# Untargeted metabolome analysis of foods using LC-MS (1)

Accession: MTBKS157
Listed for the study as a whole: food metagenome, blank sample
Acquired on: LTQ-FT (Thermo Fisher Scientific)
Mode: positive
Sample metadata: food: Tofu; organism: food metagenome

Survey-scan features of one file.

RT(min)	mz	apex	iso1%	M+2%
57.94	1180.589	3.6e4	142	-
57.94	1110.552	2.7e4	-	-
57.94	1328.122	2.5e4	-	-
57.97	927.497	1.5e5	51	-
57.97	765.442	2.7e4	50	-
57.97	1105.547	2.6e4	56	-
57.97	649.287	2.3e4	-	-
57.97	781.439	1.9e4	-	-
58.01	971.485	1.6e5	51	-
58.01	666.318	1.3e5	78	-
58.01	1101.551	7.2e4	63	36
58.01	1119.558	3.9e4	-	-
58.01	1331.625	3.1e4	58	-
58.01	1120.581	3.0e4	-	-
58.04	1009.023	3.1e4	88	-
58.04	1365.148	2.8e4	-	-
58.04	827.442	2.2e4	-	-
58.08	829.458	1.6e5	46	15
58.08	1291.603	1.4e5	60	22
58.08	1262.596	8.2e4	125	-
58.08	962.510	4.7e4	33	-
58.08	1289.589	3.5e4	72	-
58.08	654.815	2.7e4	-	-
58.08	331.102	2.4e4	-	-
58.08	1242.113	2.0e4	109	-
58.13	289.092	1.5e5	14	-
58.13	617.801	8.7e4	44	-
58.13	1327.629	4.0e4	121	-
58.13	689.303	3.3e4	62	-
58.13	644.259	2.8e4	77	-
58.19	1421.667	4.1e4	76	-
58.19	720.347	2.0e4	-	-
58.24	762.330	3.7e4	70	-
58.24	695.321	2.7e4	-	-
58.29	1292.118	6.0e4	49	-
58.29	543.280	5.3e4	45	-
58.29	1149.566	4.1e4	-	-
58.34	1349.640	1.4e5	78	29
58.34	1071.540	4.4e4	-	-
58.34	631.275	3.9e4	55	12
58.34	1350.143	3.8e4	-	-
58.34	797.471	2.6e4	45	-
58.34	987.518	2.5e4	50	-
58.34	462.161	2.1e4	-	-
58.38	421.134	4.2e4	18	-
58.38	1275.620	2.7e4	158	-
58.38	1217.600	2.0e4	98	-
58.41	601.304	1.3e5	65	-
58.41	923.502	8.6e4	55	21
58.41	747.473	2.1e4	50	-
58.45	1317.613	4.0e4	74	64
58.45	510.223	2.4e4	-	-
58.45	1055.546	2.1e4	49	-
58.45	1279.607	1.9e4	-	-
58.59	795.455	1.9e4	-	-
58.63	1203.585	1.6e5	78	25
58.63	1204.081	4.0e4	33	-
58.66	603.426	4.0e4	42	-
58.66	621.437	2.5e4	41	-
58.66	1131.562	2.5e4	117	-
58.70	748.333	1.2e5	76	-
58.70	1033.521	5.2e4	56	19
58.73	689.302	1.2e5	67	-
58.73	939.497	2.2e4	-	-
58.73	1407.654	2.0e4	90	-
58.73	899.465	1.9e4	-	-
58.77	1099.531	2.2e4	-	-
58.77	1089.573	2.1e4	-	-
58.80	463.144	6.4e4	18	-
58.80	346.258	3.0e4	-	-
58.84	1421.664	1.2e5	77	34
58.84	989.496	1.1e5	53	21
58.84	311.221	2.5e4	-	-
58.87	646.301	1.4e5	67	-
58.87	811.448	1.1e5	43	-
58.87	635.415	6.9e4	40	-
58.87	423.362	6.2e4	32	-
58.87	1045.528	2.4e4	52	-
58.87	676.441	2.2e4	43	-
58.87	441.373	2.0e4	-	-
58.91	1107.559	8.1e4	62	-
58.91	719.331	6.3e4	108	-
58.91	695.320	3.7e4	68	-
58.91	1291.606	3.0e4	58	-
58.94	1437.657	2.4e4	83	-
58.98	1365.634	5.8e4	65	20
58.98	1149.569	4.9e4	57	-
58.98	1015.515	4.2e4	47	39
58.98	1204.078	2.4e4	-	-
59.01	1144.569	6.1e4	104	-
59.01	666.318	5.2e4	50	-
59.01	602.793	2.6e4	-	-
59.06	543.280	1.6e5	50	-
59.06	631.296	5.9e4	61	-
59.06	569.166	3.8e4	36	-
59.11	1218.583	9.6e4	139	-
59.11	1159.576	9.6e4	147	-
59.11	1281.608	3.0e4	105	-
59.11	1261.578	2.9e4	-	-
59.11	1327.615	2.3e4	96	-
59.11	461.108	2.2e4	49	-
59.11	1299.628	2.2e4	150	-
59.11	1057.538	1.9e4	-	-
59.16	462.161	7.9e4	19	-
59.16	1242.095	5.2e4	155	-
59.16	330.118	5.0e4	-	-
59.16	644.257	4.4e4	46	-
59.16	625.812	3.8e4	57	-
59.16	1237.600	2.5e4	-	-
59.16	1101.558	2.2e4	-	-
59.16	1056.548	2.1e4	-	-
59.19	636.272	3.4e4	59	-
59.19	664.771	2.6e4	-	-
59.19	1153.062	2.3e4	-	-
59.19	843.099	2.0e4	-	-
59.23	1334.617	1.4e5	147	-
59.23	795.453	5.7e4	59	-
59.23	525.160	5.3e4	28	-
59.23	1343.135	3.8e4	141	-
59.23	909.486	3.7e4	51	-
59.23	1080.051	3.5e4	143	-
59.23	437.341	3.1e4	-	-
59.23	613.373	2.8e4	-	-
59.23	542.187	2.3e4	-	-
59.23	1344.636	2.2e4	-	-
59.23	1253.595	2.0e4	122	-
59.29	575.251	1.1e5	40	-
59.29	649.394	1.0e5	36	-
59.29	781.438	1.0e5	49	-
59.29	631.384	8.9e4	34	-
59.29	935.500	6.2e4	52	-
59.29	1172.564	6.1e4	125	-
59.29	1329.608	3.4e4	56	-
59.29	455.352	3.2e4	-	-
59.29	745.283	3.0e4	-	-
59.29	619.420	2.6e4	47	-
59.29	590.283	2.4e4	-	-
59.29	637.297	2.4e4	-	-
59.29	751.469	2.1e4	-	-
59.29	1120.587	2.1e4	-	-
59.33	665.312	1.2e5	76	-
59.33	1111.534	8.8e4	59	25
59.33	473.363	5.2e4	37	-
59.33	1435.638	4.8e4	98	-
59.33	718.823	3.1e4	-	-
59.33	990.524	2.7e4	69	-
59.33	735.350	2.6e4	82	-
59.33	698.325	2.6e4	75	-
59.33	943.497	2.0e4	-	-
59.33	501.144	1.9e4	-	-
59.38	955.490	1.1e5	54	-
59.38	346.259	2.8e4	-	-
59.38	647.269	2.1e4	-	-
59.43	1043.505	3.8e4	55	-
59.43	740.337	2.3e4	90	-
59.47	1091.560	6.2e4	59	-
59.51	543.280	1.2e5	55	-
59.54	1028.545	4.1e4	59	-
59.54	1089.552	2.1e4	-	-
59.54	679.324	2.0e4	69	-
59.58	689.304	2.3e4	-	-
59.62	1379.649	8.7e4	79	31
59.70	738.303	8.7e4	71	-
59.70	899.469	2.1e4	-	-
59.73	721.335	8.5e4	-	-
59.73	575.252	5.7e4	-	-
59.77	977.752	1.2e5	-	-
59.77	1110.571	9.9e4	-	-
59.77	1448.175	7.8e4	-	-
59.77	978.085	6.8e4	-	-
59.77	967.410	4.6e4	-	-
59.81	517.716	7.3e4	-	-
59.81	748.639	6.8e4	-	-
59.86	1357.629	1.6e5	-	-
59.86	937.514	1.0e5	-	-
59.86	1113.547	9.1e4	-	-
59.86	614.736	8.1e4	-	-
59.86	560.322	7.4e4	-	-
59.86	563.830	6.9e4	-	-
59.86	1187.597	6.5e4	-	-
59.86	1188.080	4.7e4	-	-
59.86	520.711	4.6e4	-	-
59.86	1125.871	4.6e4	-	-
59.90	976.751	1.5e5	115	-
59.90	613.870	1.1e5	-	-
59.90	962.242	9.3e4	-	-
59.90	747.087	6.6e4	-	-
59.90	615.390	5.0e4	-	-
59.90	610.567	3.6e4	-	-
59.90	520.337	3.2e4	-	-
59.90	975.138	2.6e4	-	-
59.90	976.238	2.4e4	-	-
59.95	561.192	8.4e4	-	-
59.95	687.321	6.9e4	70	-
59.95	271.081	6.6e4	-	-
59.95	1448.677	6.5e4	-	-
59.95	710.325	5.0e4	58	-
59.95	615.791	4.5e4	-	-
59.95	560.756	2.9e4	-	-
59.95	249.208	2.2e4	-	-
60.00	332.105	9.2e4	-	-
60.00	971.755	9.0e4	102	-
60.00	1436.833	3.6e4	-	-
60.00	1454.675	3.3e4	-	-
60.04	289.091	5.8e4	-	-
60.07	746.289	1.1e5	64	-
60.07	738.805	7.5e4	46	-
60.07	927.501	6.0e4	-	-
60.07	972.097	5.5e4	-	-
60.07	982.749	2.3e4	-	-
60.11	1115.546	7.7e4	106	-
60.11	915.497	5.8e4	54	-
60.11	1071.542	4.3e4	-	-
60.11	1330.137	3.7e4	-	-
60.16	1356.630	1.3e5	-	-
60.16	651.411	1.1e5	43	-
60.16	929.512	1.0e5	51	16
60.16	633.400	8.1e4	-	-
60.16	421.134	5.1e4	-	-
60.16	1358.643	3.7e4	-	-
60.16	439.356	3.2e4	-	-
60.16	1233.605	3.1e4	86	-
60.16	1117.555	2.6e4	-	-
60.21	599.250	7.1e4	34	-
60.21	1240.603	2.6e4	-	-
60.26	1029.528	1.6e5	58	20
60.26	1247.105	6.7e4	-	-
60.26	1247.604	4.3e4	-	-
60.26	633.291	3.6e4	55	-
60.29	1055.546	1.4e5	62	22
60.29	1045.522	4.9e4	49	-
60.29	1435.644	3.7e4	88	-
60.29	1046.521	2.5e4	-	-
60.29	777.443	2.3e4	-	-
60.33	695.320	4.8e4	61	-
60.33	646.816	4.1e4	75	-
60.36	1001.532	2.8e4	50	-
60.36	1401.169	2.1e4	-	-
60.36	1239.593	2.0e4	-	-
60.36	1481.174	1.9e4	-	-
60.40	1061.518	7.0e4	73	26
60.40	762.332	4.5e4	85	-
60.40	1239.101	3.2e4	-	-
60.43	1429.661	9.0e4	-	-
60.43	1075.571	4.8e4	49	-
60.43	1099.538	2.7e4	58	-
60.43	1472.657	2.5e4	140	-
60.48	971.488	1.2e5	48	-
60.48	797.470	4.5e4	40	-
60.53	1363.656	9.5e4	77	34
60.53	943.524	5.3e4	55	-
60.61	707.436	1.1e5	39	-
60.61	689.424	4.1e4	-	-
60.61	941.511	3.0e4	66	-
60.61	1059.588	2.9e4	61	-
60.61	739.296	2.3e4	-	-
60.61	1064.549	2.1e4	-	-
60.65	730.306	8.0e4	78	-
60.65	686.314	4.1e4	-	-
60.65	841.521	2.0e4	-	-
60.71	720.848	1.4e5	-	-
60.71	721.351	5.8e4	-	-
60.71	1392.665	5.4e4	158	-
60.71	1350.137	5.3e4	-	-
60.71	960.751	3.9e4	163	-
60.71	758.801	2.9e4	64	-
60.71	673.221	2.2e4	-	-
60.71	702.331	2.0e4	-	-
60.71	1381.116	1.9e4	-	-
60.74	1349.632	8.7e4	-	-
60.74	271.081	4.2e4	-	-
60.74	843.094	4.2e4	-	-
60.74	750.203	4.0e4	-	-
60.74	758.809	3.5e4	53	-
60.74	959.283	2.1e4	-	-
60.74	972.088	2.0e4	-	-
60.78	1077.550	1.2e5	60	26
60.78	1408.154	1.1e5	183	-
60.78	1267.608	1.0e5	135	-
60.78	966.085	7.6e4	157	-
60.78	961.752	6.0e4	30	-
60.78	1114.552	6.0e4	-	-
60.78	937.510	5.3e4	59	38
60.78	613.848	4.6e4	-	-
60.78	612.643	4.1e4	-	-
60.78	1473.131	3.2e4	-	-
60.78	562.075	2.9e4	-	-
60.78	517.714	2.9e4	-	-
60.78	1180.591	2.7e4	-	-
60.78	941.496	2.6e4	74	-
60.78	623.802	2.6e4	-	-
60.78	677.015	2.4e4	-	-
60.83	525.160	6.0e4	31	-
60.83	1341.618	3.5e4	-	-
60.83	634.404	3.3e4	-	-
60.83	915.495	3.3e4	-	-
60.83	647.269	3.2e4	-	-
60.83	1260.589	2.7e4	-	-
60.83	1122.352	2.2e4	-	-
60.83	721.853	2.1e4	-	-
60.83	1062.518	2.0e4	-	-
60.83	972.404	1.9e4	-	-
60.88	783.452	1.4e5	47	18
60.88	1348.637	5.2e4	-	-
60.88	1261.111	5.0e4	115	-
60.88	666.317	3.7e4	74	-
60.88	1379.658	3.3e4	76	-
60.88	723.300	2.2e4	57	-
60.93	1245.596	8.8e4	115	-
60.93	542.774	5.6e4	-	-
60.93	913.480	4.5e4	-	-
60.93	1095.062	4.1e4	128	-
60.93	630.266	2.2e4	-	-
60.98	840.523	4.9e4	-	-
60.98	767.459	4.7e4	-	-
60.98	475.290	2.3e4	-	-
60.98	547.145	2.1e4	-	-
61.01	637.314	8.9e4	-	-
61.01	899.470	2.7e4	49	-
61.01	1273.626	2.6e4	75	-
61.01	1128.631	2.0e4	-	-
61.06	1179.573	4.0e4	117	-
61.06	1029.529	3.4e4	65	-
61.06	899.461	3.0e4	44	-
61.06	1342.133	2.2e4	-	-
61.06	443.097	2.0e4	-	-
61.06	977.526	1.9e4	-	-
61.09	1001.534	6.5e4	59	-
61.09	1349.141	5.4e4	-	-
61.13	1276.108	9.3e4	40	-
61.13	463.145	8.8e4	19	-
61.13	646.818	4.1e4	81	-
61.13	987.518	2.3e4	-	-
61.13	816.473	1.9e4	-	-
61.20	929.514	2.3e4	59	-
61.24	781.437	1.1e5	48	-
61.24	929.508	1.9e4	73	-
61.27	686.316	7.0e4	75	-
61.27	1059.572	4.1e4	55	-
61.35	1097.552	6.0e4	64	26
61.35	1075.570	2.4e4	61	-
61.35	963.283	2.4e4	41	-
61.35	501.144	2.2e4	-	-
61.39	827.442	9.5e4	44	16
61.39	1373.634	4.2e4	76	-
61.39	921.523	3.1e4	64	-
61.39	633.289	2.4e4	26	-
61.39	1379.650	1.9e4	74	-
61.43	665.310	6.7e4	72	-
61.43	569.295	3.3e4	28	-
61.47	1363.654	5.0e4	68	-
61.47	955.492	3.1e4	55	-
61.53	295.226	1.2e5	19	-
61.53	661.488	8.3e4	38	-
61.59	313.237	1.0e5	22	-
61.59	715.406	5.1e4	37	-
61.59	426.193	2.4e4	-	-
61.59	699.435	2.2e4	-	-
61.59	999.517	2.1e4	57	-
61.59	678.516	1.9e4	-	-
61.70	899.463	7.5e4	48	14
61.74	1001.532	2.4e4	-	-
61.77	939.496	1.4e5	55	25
61.77	578.317	2.3e4	-	-
61.81	637.314	1.1e5	66	-
61.81	754.332	6.1e4	70	-
61.81	1273.624	5.6e4	68	-
61.81	599.139	2.8e4	39	-
61.84	1117.544	6.8e4	64	-
61.84	1067.542	5.9e4	63	-
61.84	1177.562	2.7e4	66	-
61.88	740.336	2.9e4	94	-
61.88	1333.632	2.4e4	84	48
61.91	971.486	4.8e4	57	-
61.91	213.148	3.6e4	-	-
61.91	1333.651	2.7e4	74	42
61.91	972.483	2.3e4	-	-
61.95	463.144	3.1e4	-	-
61.95	1055.073	2.0e4	-	-
62.01	1245.595	1.4e5	69	30
62.01	1113.546	1.2e5	52	21
62.01	633.400	1.2e5	41	13
62.01	504.171	1.1e5	21	-
62.01	704.840	8.9e4	75	-
62.01	1017.527	7.7e4	48	14
62.01	797.469	7.3e4	48	-
62.01	937.515	6.8e4	48	-
62.01	273.076	6.8e4	16	-
62.01	1319.119	5.4e4	99	-
62.01	615.390	5.2e4	33	22
62.01	753.478	5.1e4	48	-
62.01	621.436	5.0e4	26	-
62.01	1095.538	4.8e4	63	47
62.01	1400.158	4.8e4	120	-
62.01	915.499	4.7e4	37	16
62.01	882.569	4.3e4	-	-
62.01	911.501	4.0e4	55	-
62.01	1408.674	3.8e4	93	-
62.01	938.515	3.7e4	-	-
62.01	439.357	3.6e4	33	-
